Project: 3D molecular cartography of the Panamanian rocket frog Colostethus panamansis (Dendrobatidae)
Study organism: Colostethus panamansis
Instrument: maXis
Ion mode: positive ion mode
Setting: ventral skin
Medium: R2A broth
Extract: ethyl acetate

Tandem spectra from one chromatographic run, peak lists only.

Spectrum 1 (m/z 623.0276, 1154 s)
289.9431 6
331.9542 11
351.9594 5
393.9702 19
413.9755 12
415.9724 11
455.9873 17
457.9839 6
475.9921 22
477.9893 30
540.0053 91
541.0081 11
558.0160 27
623.0319 100

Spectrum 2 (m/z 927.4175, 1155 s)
412.1068 22
413.1081 8
485.1118 18
503.1267 56
504.1397 12
549.4816 8
623.2972 10
650.2958 59
651.2947 24
737.3342 24
738.3337 7
909.4100 11
925.4363 8
927.4249 100

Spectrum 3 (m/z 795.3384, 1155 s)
103.1246 9
123.0460 6
173.0797 16
235.1388 6
267.1086 6
282.0482 7
287.1462 9
455.1680 6
467.1481 6
472.2931 6
597.2114 6
705.3311 9
705.3705 11
795.3446 100

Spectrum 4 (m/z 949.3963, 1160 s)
97.0310 9
145.0493 9
223.2115 8
299.2560 100
300.2599 17
369.3328 71
370.3349 20
495.4330 33
496.4386 15
549.5048 14
550.4901 8
593.5490 63
594.5569 20
947.4249 14

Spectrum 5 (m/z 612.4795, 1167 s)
111.1158 7
114.0529 20
132.0630 19
157.1220 8
209.1842 22
299.2579 30
322.2350 60
323.2406 24
340.2483 100
358.2566 18
369.3326 26
376.2679 10
593.5436 15
609.4587 11

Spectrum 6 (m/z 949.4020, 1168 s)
127.0396 10
145.0499 9
299.2566 100
300.2587 11
369.3342 81
370.3387 15
405.0764 6
495.4370 17
496.4548 6
593.5504 66
594.5497 37
734.4655 7
947.4266 6
949.4006 64

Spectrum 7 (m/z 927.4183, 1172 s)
355.0721 8
412.1024 25
440.1000 10
485.1151 15
486.1233 6
503.1311 48
504.1347 19
622.3112 11
650.2996 71
651.2994 31
737.3334 29
738.3297 15
909.4116 12
927.4255 100

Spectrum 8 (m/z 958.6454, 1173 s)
246.1496 5
299.2579 10
300.2581 6
495.4601 6
523.4755 7
549.5158 6
594.5518 5
595.5654 10
645.3478 12
712.4738 8
715.4120 6
736.4734 5
762.4818 6
958.6526 100

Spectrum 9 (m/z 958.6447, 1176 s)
299.2502 8
300.2587 12
369.3376 8
549.4924 12
554.0029 15
554.0400 5
593.5423 6
594.5436 16
595.5582 5
645.3415 10
658.4431 9
715.4222 6
955.4558 6
958.6506 100

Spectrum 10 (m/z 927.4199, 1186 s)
355.0678 10
412.1060 22
440.0933 9
485.1267 15
503.1319 41
504.1309 13
622.2991 10
650.2980 78
651.2942 24
737.3345 24
738.3228 10
909.3961 9
909.4276 8
927.4252 100

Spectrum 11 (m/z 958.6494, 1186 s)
111.1134 5
195.0916 5
263.2055 4
299.2515 9
300.2580 12
370.3399 8
549.4975 4
553.9981 5
594.5677 6
595.5501 7
596.5588 5
645.3414 7
715.4392 7
958.6532 100

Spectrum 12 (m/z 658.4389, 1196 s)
120.9638 21
139.1113 7
145.9946 7
164.0054 34
211.2043 12
300.2120 5
359.0295 6
387.1875 6
490.3342 5
495.4458 22
496.4456 21
517.4278 19
521.4556 100
522.4716 6

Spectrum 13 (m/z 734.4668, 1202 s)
95.1010 7
164.0089 12
167.9792 13
185.9881 9
299.1936 8
301.2148 9
413.2007 12
415.2177 10
478.2311 11
590.5187 18
591.5302 11
597.4804 19
680.4278 10
734.4689 100

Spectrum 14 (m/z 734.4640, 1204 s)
164.0071 10
167.9760 8
265.2501 6
301.2106 12
413.2072 6
416.2372 5
478.2350 11
575.5039 6
590.5135 7
591.5283 6
597.4805 6
680.4257 7
731.5173 6
734.4711 100

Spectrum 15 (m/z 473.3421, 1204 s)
135.0025 4
158.9653 3
176.0677 4
259.0894 4
259.1311 3
286.9894 4
332.0318 3
345.2340 4
368.2652 5
371.1401 4
373.1015 4
414.2326 4
471.3332 26
473.3434 100

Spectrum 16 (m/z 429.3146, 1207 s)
158.9665 10
179.1095 5
189.0855 6
190.1074 5
209.0835 8
222.9529 7
226.9478 8
227.0359 5
237.1448 6
284.1500 6
298.1665 7
301.9788 6
427.2977 43
429.3201 100

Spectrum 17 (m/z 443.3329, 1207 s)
100.9543 5
109.0644 4
120.9909 4
196.9633 4
232.9943 4
251.0284 9
268.0404 5
298.0468 4
324.1476 4
388.1387 4
399.2346 4
441.2513 5
441.3121 5
443.3329 100

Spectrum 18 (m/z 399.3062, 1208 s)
123.0832 5
126.0931 6
134.9989 4
194.0772 5
234.1545 5
251.1201 5
261.1330 5
307.1596 5
335.1269 5
336.2269 5
356.2084 5
397.2560 5
397.2922 10
399.3080 100

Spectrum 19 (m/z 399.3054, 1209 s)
146.0172 4
182.1604 6
214.9881 4
219.1425 4
273.1518 4
291.1837 7
292.1794 5
329.2045 6
336.2343 10
354.0788 4
358.2058 6
380.1316 4
397.2919 5
399.3067 100

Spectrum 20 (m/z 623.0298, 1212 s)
158.9637 31
216.9223 43
226.9505 66
331.9511 18
393.9701 37
413.9850 23
415.9689 21
455.9955 22
476.0002 21
477.9864 34
540.0063 100
541.0092 14
558.0184 32
623.0345 100

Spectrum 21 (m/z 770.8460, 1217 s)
158.9643 11
226.9515 100
227.9564 4
294.9382 5
362.9245 20
363.9297 2
430.9144 12
498.8972 3

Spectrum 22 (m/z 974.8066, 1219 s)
158.9660 6
226.9506 100
227.9552 8
294.9385 15
362.9271 61
363.9261 4
377.2458 3
430.9131 80
431.9240 4
498.8982 22
566.8849 18
634.8738 12
702.8626 7
770.8578 3

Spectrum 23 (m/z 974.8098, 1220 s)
158.9630 8
226.9502 100
227.9554 4
294.9350 9
362.9281 57
377.2426 4
430.9133 70
431.9167 8
470.8953 3
498.9040 21
556.8479 4
566.8916 21
634.8761 12
702.8711 8

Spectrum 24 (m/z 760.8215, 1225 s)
158.9614 18
167.9786 9
185.9948 7
216.9214 39
217.9271 11
226.9509 100
242.9214 9
300.9713 11
352.9044 31
354.8964 9
362.9320 18
420.8940 15
422.8828 7
430.9106 12

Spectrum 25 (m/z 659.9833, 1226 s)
120.9655 20
164.0058 17
211.2017 15
285.2395 12
387.1870 10
495.4421 20
496.4447 11
517.4194 26
518.4250 10
521.4557 100
522.4634 21
523.4709 14
615.4025 15
616.4056 12

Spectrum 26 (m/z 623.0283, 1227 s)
216.9252 25
226.9517 15
289.9353 9
331.9553 10
393.9709 19
415.9686 12
455.9877 16
457.9811 7
475.9905 10
477.9880 32
540.0054 65
541.0129 9
558.0151 33
623.0325 100

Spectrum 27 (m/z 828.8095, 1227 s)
158.9637 12
200.9521 9
216.9221 14
226.9512 100
294.9376 11
352.8966 37
362.9280 10
420.8882 28
430.9122 10
488.8800 12
760.4934 31
761.4863 17
762.4991 11
826.3696 9

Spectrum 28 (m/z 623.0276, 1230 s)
289.9400 7
331.9574 10
351.9611 7
393.9710 27
413.9777 11
415.9716 9
455.9895 14
457.9871 7
475.9902 21
477.9857 30
540.0031 88
541.0039 13
558.0113 25
623.0316 100

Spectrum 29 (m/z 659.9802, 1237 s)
95.0897 8
153.1393 8
219.2096 10
240.9816 8
280.2581 14
311.2622 9
441.1711 10
442.0473 7
495.4495 7
521.4561 100
522.4512 29
523.4772 10
544.9587 8
578.3002 8

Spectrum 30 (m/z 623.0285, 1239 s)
289.9425 7
331.9546 9
351.9594 11
393.9698 28
413.9741 18
415.9696 13
455.9860 22
457.9815 7
475.9923 25
477.9881 38
540.0057 100
541.0072 12
558.0157 29
623.0319 96

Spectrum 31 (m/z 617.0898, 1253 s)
290.9269 32
358.2055 28
367.6910 28
381.1390 34
393.9730 41
413.9850 56
421.7186 30
439.1455 29
475.9937 97
477.2595 34
477.9883 71
534.8442 28
539.9941 100
558.0211 48

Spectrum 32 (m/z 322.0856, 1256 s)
97.0285 17
111.0296 6
135.0309 14
152.0561 100
153.0384 11
154.0489 6
163.0432 6
184.0454 6
189.0603 6
207.0000 6
228.9652 7
266.8390 7
303.8279 6
319.1653 6

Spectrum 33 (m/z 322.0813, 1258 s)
97.0259 12
98.0315 5
110.0355 16
135.0290 8
150.9672 4
152.0569 100
153.0522 13
154.0391 4
184.8841 4
193.9475 4
196.0534 6
238.0613 4
305.1478 5
317.2101 5
